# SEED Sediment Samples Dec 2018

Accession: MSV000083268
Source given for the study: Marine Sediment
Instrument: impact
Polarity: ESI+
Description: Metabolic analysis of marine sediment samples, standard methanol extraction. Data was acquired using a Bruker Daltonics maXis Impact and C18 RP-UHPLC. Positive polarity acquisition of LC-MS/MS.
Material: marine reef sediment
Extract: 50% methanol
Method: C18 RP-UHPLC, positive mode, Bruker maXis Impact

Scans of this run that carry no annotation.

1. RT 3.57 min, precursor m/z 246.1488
[141.0220 = 8, 148.0066 = 8, 166.0180 = 6, 183.1083 = 15, 192.1172 = 7, 201.1250 = 7, 202.1041 = 6, 210.1294 = 20, 215.1319 = 7, 219.1325 = 21, 224.1377 = 14, 228.1368 = 62, 237.1439 = 100, 246.1492 = 33]

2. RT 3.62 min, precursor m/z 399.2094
[115.9600 = 17, 361.1819 = 31, 396.6985 = 19, 399.2112 = 100]

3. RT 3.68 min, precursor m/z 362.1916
[89.0588 = 26, 114.0900 = 24, 133.0845 = 21, 188.9196 = 23, 278.1003 = 21, 321.6594 = 33, 359.6761 = 23, 362.1924 = 100]

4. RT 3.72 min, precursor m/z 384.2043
[89.0599 = 13, 133.0837 = 16, 145.0148 = 3, 177.1107 = 15, 178.1158 = 3, 189.0413 = 4, 233.0657 = 6, 327.1785 = 3, 381.6942 = 8, 384.2045 = 100]

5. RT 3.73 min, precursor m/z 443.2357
[133.0861 = 5, 189.0421 = 8, 261.1312 = 5, 305.1581 = 12, 349.1837 = 7, 393.2006 = 9, 405.2065 = 7, 440.2255 = 20, 440.7208 = 14, 441.2286 = 6, 441.7278 = 4, 443.2359 = 100]

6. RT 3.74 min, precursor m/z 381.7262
[89.0603 = 90, 133.0842 = 100, 177.1104 = 40, 293.1485 = 33, 359.1810 = 57]

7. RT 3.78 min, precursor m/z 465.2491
[89.0582 = 4, 261.1354 = 4, 299.1405 = 4, 349.1838 = 7, 393.2094 = 6, 405.2155 = 3, 406.2140 = 3, 437.2340 = 8, 449.2426 = 3, 462.2400 = 23, 462.7378 = 13, 463.2424 = 5, 463.3270 = 20, 465.2487 = 100]

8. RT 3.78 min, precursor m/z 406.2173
[89.0608 = 8, 114.0884 = 4, 133.0866 = 6, 144.0723 = 3, 177.1128 = 6, 189.0462 = 3, 233.0697 = 5, 381.6961 = 4, 403.2087 = 4, 403.7108 = 10, 404.2097 = 7, 406.2174 = 100]

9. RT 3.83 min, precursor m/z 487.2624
[89.0597 = 4, 133.0867 = 5, 187.0960 = 4, 233.0703 = 3, 261.1307 = 3, 265.0846 = 3, 393.2139 = 5, 405.2181 = 3, 437.2328 = 4, 481.2556 = 4, 484.2548 = 9, 484.7559 = 11, 485.2625 = 3, 487.2609 = 100]

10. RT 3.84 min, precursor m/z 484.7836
[89.0595 = 53, 187.0939 = 84, 265.0775 = 53, 437.2403 = 50, 462.2301 = 46, 481.2580 = 100]

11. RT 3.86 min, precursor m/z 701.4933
[644.0107 = 3, 701.4942 = 100]

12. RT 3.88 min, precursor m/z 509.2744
[133.0838 = 4, 277.0948 = 3, 349.1796 = 3, 393.2042 = 3, 438.2350 = 3, 449.2331 = 4, 481.2671 = 5, 484.7708 = 3, 506.2660 = 7, 506.7733 = 8, 509.2747 = 100]

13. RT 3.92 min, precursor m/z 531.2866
[89.0580 = 3, 133.0844 = 3, 166.0906 = 2, 187.0952 = 2, 305.1557 = 3, 349.1809 = 2, 361.1807 = 2, 437.2431 = 4, 438.2371 = 3, 525.2866 = 2, 528.2822 = 8, 528.7827 = 3, 529.2907 = 3, 531.2881 = 100]

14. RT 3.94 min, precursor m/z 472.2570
[89.0596 = 8, 133.0851 = 7, 177.1103 = 5, 469.2478 = 6, 469.7574 = 5, 472.2569 = 100]

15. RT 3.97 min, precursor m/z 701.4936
[701.4940 = 100]

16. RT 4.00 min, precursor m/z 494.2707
[133.0847 = 6, 494.2694 = 100]

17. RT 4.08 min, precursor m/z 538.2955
[133.0858 = 7, 144.0763 = 5, 535.2858 = 5, 536.2861 = 4, 538.2949 = 100]

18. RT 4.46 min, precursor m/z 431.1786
[124.9373 = 13, 185.1145 = 4, 287.0635 = 13, 288.0670 = 1, 431.1784 = 100]

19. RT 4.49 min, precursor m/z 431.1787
[124.9369 = 17, 142.9494 = 1, 185.1145 = 4, 186.1151 = 1, 287.0632 = 13, 288.0661 = 1, 305.0707 = 1, 431.1784 = 100]

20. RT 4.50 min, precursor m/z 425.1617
[136.9305 = 4, 154.9420 = 4, 162.9477 = 5, 171.0977 = 11, 198.9686 = 5, 275.1009 = 5, 281.0477 = 18, 299.0551 = 28, 307.0613 = 4, 317.0622 = 5, 325.0718 = 12, 369.0959 = 3, 423.2045 = 5, 425.1624 = 100]

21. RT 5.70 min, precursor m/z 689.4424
[686.4108 = 3, 689.4452 = 100]

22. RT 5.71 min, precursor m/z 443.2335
[399.1728 = 15, 443.2344 = 100]

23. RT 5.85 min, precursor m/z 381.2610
[171.0622 = 57, 172.0697 = 2, 173.0776 = 18, 363.2490 = 3, 381.2603 = 100]

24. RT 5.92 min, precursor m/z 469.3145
[171.0621 = 9, 173.0777 = 3, 259.1142 = 30, 260.1218 = 3, 261.1284 = 6, 363.2231 = 4, 365.2716 = 3, 467.2976 = 7, 469.3138 = 100]

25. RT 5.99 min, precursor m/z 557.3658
[259.1129 = 4, 303.1436 = 8, 555.3500 = 59, 557.3662 = 100]

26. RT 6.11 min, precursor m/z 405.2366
[163.0118 = 5, 171.0977 = 48, 217.0586 = 100, 218.0645 = 5, 273.0273 = 6, 275.1017 = 15, 275.1346 = 6, 293.1109 = 11, 347.1963 = 8, 405.2394 = 12]

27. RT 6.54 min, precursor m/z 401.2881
[296.2961 = 91, 297.2972 = 20, 401.2874 = 100]

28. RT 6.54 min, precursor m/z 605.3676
[262.9232 = 5, 307.2641 = 17, 603.3879 = 5, 605.3694 = 100]

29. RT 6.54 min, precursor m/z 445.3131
[79.0551 = 4, 445.3145 = 100]

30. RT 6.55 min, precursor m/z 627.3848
[307.2666 = 4, 542.0175 = 7, 560.0137 = 4, 561.3551 = 4, 624.0317 = 48, 624.4163 = 4, 625.0380 = 6, 625.3809 = 3, 627.3816 = 100]

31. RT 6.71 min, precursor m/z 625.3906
[393.9695 = 3, 455.9883 = 2, 475.9940 = 3, 477.9901 = 4, 540.0059 = 12, 541.0090 = 2, 558.0166 = 4, 622.0291 = 100, 623.0323 = 24]

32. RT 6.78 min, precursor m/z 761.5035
[140.0670 = 1, 216.9208 = 1, 226.9512 = 1, 759.5006 = 1, 761.5020 = 100]

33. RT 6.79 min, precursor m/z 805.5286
[803.5187 = 1, 805.5294 = 100]

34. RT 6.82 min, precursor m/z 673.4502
[200.9506 = 4, 216.9252 = 4, 670.4235 = 5, 671.4285 = 6, 673.4515 = 100]

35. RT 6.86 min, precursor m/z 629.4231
[90.9767 = 2, 563.3367 = 2, 627.4069 = 2, 629.4210 = 100]

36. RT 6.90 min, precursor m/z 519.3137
[89.0587 = 2, 133.0841 = 2, 227.1985 = 12, 228.2013 = 2, 257.1484 = 2, 453.2723 = 3, 519.3134 = 100]

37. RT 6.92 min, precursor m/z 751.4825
[751.4820 = 100]

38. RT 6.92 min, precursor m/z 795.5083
[795.5082 = 100]

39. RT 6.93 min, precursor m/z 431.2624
[89.0605 = 7, 158.9641 = 16, 174.0706 = 13, 227.2002 = 50, 309.2805 = 10, 429.3160 = 28, 431.2614 = 100]

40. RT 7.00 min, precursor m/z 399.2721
[309.2809 = 23, 310.2843 = 12, 399.2722 = 100]

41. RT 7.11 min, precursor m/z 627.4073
[90.9774 = 5, 542.0161 = 7, 624.0327 = 48, 625.0377 = 9, 625.3903 = 6, 627.4097 = 100]

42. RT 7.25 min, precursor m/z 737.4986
[216.9179 = 3, 226.9504 = 7, 737.5020 = 100]

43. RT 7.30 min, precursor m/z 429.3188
[90.9766 = 1, 311.2951 = 11, 312.2984 = 2, 429.3190 = 100]

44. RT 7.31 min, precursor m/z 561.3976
[128.9543 = 7, 559.5204 = 5, 561.3970 = 100]

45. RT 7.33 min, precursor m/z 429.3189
[158.9630 = 2, 311.2934 = 28, 312.2979 = 7, 429.3183 = 100]

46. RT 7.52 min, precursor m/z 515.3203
[512.3600 = 4, 515.3184 = 100]

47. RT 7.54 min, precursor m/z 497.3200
[90.9763 = 3, 128.9530 = 4, 158.9633 = 7, 226.9492 = 2, 497.3198 = 100]

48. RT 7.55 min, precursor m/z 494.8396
[90.9771 = 100, 493.2337 = 53]

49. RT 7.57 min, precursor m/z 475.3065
[200.9507 = 4, 473.3455 = 2, 475.3068 = 100]

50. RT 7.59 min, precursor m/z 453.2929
[451.2988 = 5, 453.2930 = 100]

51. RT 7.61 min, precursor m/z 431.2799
[90.9767 = 7, 128.9519 = 5, 158.9639 = 14, 311.2982 = 7, 333.1989 = 5, 431.2796 = 100]

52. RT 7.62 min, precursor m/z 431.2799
[90.9769 = 20, 158.9634 = 11, 213.1103 = 6, 311.2923 = 8, 429.2581 = 6, 429.3187 = 11, 431.2781 = 100]

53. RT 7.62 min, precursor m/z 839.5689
[158.9606 = 1, 174.9521 = 1, 226.9516 = 3, 362.9263 = 1, 430.9199 = 2, 839.5693 = 100]

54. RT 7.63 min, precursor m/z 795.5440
[795.5435 = 100]

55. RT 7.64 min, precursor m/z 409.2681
[409.2646 = 100]

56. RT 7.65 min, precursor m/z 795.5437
[200.9515 = 1, 795.5443 = 100]

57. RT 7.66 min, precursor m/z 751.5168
[751.5184 = 100]

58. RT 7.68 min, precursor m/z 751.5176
[226.9520 = 1, 751.5178 = 100]

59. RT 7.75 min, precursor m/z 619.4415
[331.9547 = 1, 393.9710 = 1, 413.9786 = 1, 415.9756 = 1, 455.9861 = 2, 475.9966 = 2, 477.9901 = 3, 540.0059 = 8, 541.0135 = 1, 558.0180 = 2, 619.4395 = 100]

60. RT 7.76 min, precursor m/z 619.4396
[331.9537 = 1, 351.9616 = 1, 393.9698 = 2, 413.9747 = 1, 415.9732 = 1, 455.9907 = 1, 475.9943 = 2, 477.9904 = 3, 540.0070 = 8, 541.0104 = 1, 558.0161 = 3, 619.4396 = 100]
